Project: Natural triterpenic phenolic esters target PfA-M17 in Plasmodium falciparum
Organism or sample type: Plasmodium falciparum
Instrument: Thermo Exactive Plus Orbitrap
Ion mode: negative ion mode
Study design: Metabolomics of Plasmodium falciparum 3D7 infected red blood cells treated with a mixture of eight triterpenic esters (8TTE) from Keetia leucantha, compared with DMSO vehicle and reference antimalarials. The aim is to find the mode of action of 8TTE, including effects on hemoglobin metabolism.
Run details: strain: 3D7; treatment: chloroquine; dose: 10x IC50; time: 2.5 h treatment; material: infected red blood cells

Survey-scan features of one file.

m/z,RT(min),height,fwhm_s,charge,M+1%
507.378,21.38,3.4e5,7,-,-
373.261,21.38,3.1e5,7,-,-
495.342,21.40,1.5e6,5,1,28
401.337,21.41,1.1e6,13,1,23
769.675,21.42,2.5e6,5,1,50
336.253,21.42,3.5e5,11,-,-
469.435,21.43,1.8e6,8,1,31
415.330,21.43,9.4e5,5,-,-
400.324,21.43,4.2e5,7,-,-
441.367,21.43,3.5e5,16,1,29
445.326,21.45,7.8e5,6,1,27
529.383,21.45,4.4e5,6,1,32
356.293,21.45,3.5e5,5,-,-
582.446,21.46,3.4e6,6,1,34
399.321,21.46,1.7e6,8,-,-
473.321,21.46,9.9e5,5,1,27
515.404,21.46,5.4e5,5,1,34
825.737,21.46,4.7e5,5,1,52
711.597,21.46,4.2e5,4,1,45
497.393,21.46,4.2e5,7,1,30
459.342,21.46,4.1e5,6,1,27
281.247,21.46,4.1e5,8,-,-
346.239,21.47,1.1e6,6,1,15
481.362,21.47,7.6e5,13,-,-
418.289,21.47,6.4e5,6,-,-
297.253,21.47,5.2e5,6,-,-
349.248,21.49,3.9e5,6,-,-
427.371,21.50,5.2e5,5,-,-
286.237,21.52,1.2e6,5,1,17
386.289,21.52,3.5e5,9,-,-
488.409,21.53,3.5e6,6,-,-
354.263,21.53,6.1e5,10,-,-
532.416,21.53,5.4e5,6,-,-
851.752,21.53,3.9e5,5,1,62
459.334,21.53,3.1e5,5,-,-
855.783,21.54,3.3e6,5,1,58
533.412,21.54,1.1e6,6,1,29
503.421,21.54,6.9e5,5,1,28
457.399,21.54,5.9e5,10,1,31
428.378,21.54,4.4e5,4,-,-
357.311,21.54,1.7e6,7,1,22
417.332,21.54,7.8e5,6,1,25
654.539,21.54,3.5e5,5,1,41
509.391,21.54,3.2e5,7,-,-
481.399,21.55,1.8e6,7,1,32
806.731,21.55,9.0e5,5,1,50
528.472,21.55,4.6e5,7,1,33
441.403,21.55,3.7e5,6,1,29
395.362,21.55,3.2e5,8,1,31
421.306,21.56,7.3e5,7,1,29
370.258,21.56,4.2e5,6,1,21
460.352,21.56,3.5e5,7,1,32
468.378,21.57,9.2e5,7,1,27
397.342,21.57,6.2e5,6,1,26
466.388,21.58,3.4e5,7,1,31
378.336,21.59,1.3e6,6,1,26
338.269,21.59,9.0e5,6,1,24
373.269,21.59,7.4e5,5,1,17
266.211,21.59,5.9e5,6,1,19
432.382,21.60,1.2e6,8,1,30
442.363,21.60,4.5e5,6,1,23
295.238,21.60,3.5e5,5,-,-
379.295,21.61,6.0e5,6,1,24
272.222,21.63,1.1e6,5,1,16
459.306,21.63,4.1e5,5,1,22
769.675,21.63,3.3e5,5,1,41
324.253,21.64,1.4e6,5,1,21
474.394,21.64,1.0e6,5,-,-
519.397,21.64,5.2e5,5,1,27
827.753,21.64,4.3e5,4,1,50
435.321,21.65,6.3e5,6,1,26
428.311,21.66,2.3e6,6,1,24
455.420,21.66,1.0e6,6,1,31
423.357,21.66,8.0e5,6,1,28
459.334,21.66,3.8e5,6,1,28
462.368,21.67,3.4e5,5,1,29
299.269,21.71,1.5e6,14,-,-
427.316,21.71,4.2e5,13,-,-
359.290,21.72,2.6e6,15,1,21
747.515,21.72,4.4e5,54,-,-
385.342,21.73,1.9e6,5,1,25
384.253,21.73,9.5e5,5,1,25
422.337,21.74,3.1e5,6,1,25
334.237,21.75,1.3e6,5,1,22
382.295,21.75,5.6e5,6,1,22
484.410,21.75,3.5e5,7,1,30
343.295,21.75,3.3e5,9,-,-
385.306,21.76,9.3e5,6,1,21
426.332,21.76,3.3e5,7,1,24
484.374,21.77,7.9e5,6,1,28
521.394,21.78,1.1e6,6,1,30
469.399,21.78,6.6e5,6,1,26
406.342,21.82,9.4e5,9,-,-
445.326,21.82,5.4e5,6,1,23
485.358,21.84,1.6e6,6,1,26
434.289,21.84,4.2e5,8,1,29
455.347,21.85,7.5e5,7,1,25
538.420,21.88,3.1e5,11,1,36
317.211,21.89,7.0e5,12,1,22
498.352,21.89,5.5e5,6,1,26
311.294,21.89,3.9e5,10,1,20
338.269,21.89,3.4e5,5,-,-
415.352,21.90,2.5e6,9,1,25
503.421,21.90,6.8e5,5,1,27
509.391,21.90,3.4e5,6,-,-
855.783,21.91,3.7e6,5,1,57
488.409,21.91,3.5e6,6,-,-
533.412,21.91,1.3e6,7,1,26
765.679,21.91,1.2e6,5,1,48
532.416,21.91,6.2e5,7,-,-
654.539,21.91,3.9e5,6,1,37
436.388,21.91,3.2e5,7,-,-
656.555,21.91,3.1e5,6,1,37
483.378,21.92,1.2e6,6,1,29
783.690,21.93,1.3e6,5,1,55
354.263,21.93,8.3e5,7,1,25
337.284,21.93,7.4e5,6,1,27
391.272,21.95,1.3e6,5,1,24
400.305,21.95,2.4e6,6,1,23
449.336,21.95,1.2e6,5,1,24
443.346,21.95,4.7e5,7,1,24
397.342,21.95,3.7e5,13,1,25
582.446,21.95,3.6e5,7,1,33
455.420,21.96,4.5e5,6,1,29
373.305,21.96,4.5e5,7,1,18
414.285,21.97,3.3e5,6,1,24
370.258,21.98,6.7e5,5,1,21
429.331,21.98,5.9e5,6,1,22
411.321,22.00,3.1e6,6,1,24
497.394,22.00,6.6e5,6,1,28
444.342,22.01,4.1e5,6,1,21
413.337,22.01,4.0e5,10,1,28
466.363,22.02,8.2e5,6,1,30
395.290,22.02,4.3e5,8,1,25
481.399,22.02,3.1e5,10,1,26
468.331,22.04,4.9e5,8,1,27
318.242,22.04,3.9e5,5,1,22
470.431,22.04,3.2e5,8,1,29
386.269,22.05,4.8e5,5,1,25
455.383,22.06,1.7e6,18,1,30
434.289,22.06,3.2e5,7,1,27
441.404,22.07,3.7e5,11,1,26
469.399,22.07,3.4e5,6,1,26
568.503,22.08,6.5e5,15,1,36
468.379,22.08,3.1e5,11,1,26
482.394,22.09,4.5e5,7,1,28
492.404,22.11,4.3e5,8,1,34
430.327,22.11,3.3e5,7,1,19
454.352,22.14,3.1e5,6,1,26
471.378,22.16,1.9e6,9,1,28
337.285,22.16,1.1e6,6,1,20
339.300,22.16,6.9e5,11,1,22
469.436,22.16,6.9e5,6,1,30
326.269,22.18,6.9e5,6,1,19
357.311,22.19,7.8e5,10,1,23
327.300,22.22,4.1e5,6,1,21
341.279,22.22,3.5e5,6,1,23
387.321,22.23,8.8e5,12,-,-
395.362,22.27,8.8e5,10,1,24
372.253,22.28,7.5e5,5,1,25
388.284,22.28,4.3e5,6,1,28
448.305,22.29,2.4e6,6,1,28
393.347,22.30,3.5e5,15,1,27
345.274,22.31,3.6e6,6,1,23
396.347,22.31,9.1e5,13,1,23
542.452,22.33,4.3e5,7,1,30
526.457,22.34,2.1e6,7,1,33
447.334,22.35,1.4e6,6,1,25
400.305,22.37,1.4e6,6,1,25
469.399,22.38,4.8e5,8,1,28
466.363,22.40,5.8e5,6,1,28
469.363,22.41,1.9e6,6,1,28
283.238,22.41,5.1e5,8,1,18
401.337,22.41,4.8e5,6,-,-
445.319,22.41,3.4e5,6,1,24
328.284,22.41,3.1e5,5,1,27
441.368,22.42,1.3e6,7,1,27
381.347,22.42,5.6e5,7,1,28
417.324,22.42,3.4e5,6,1,20
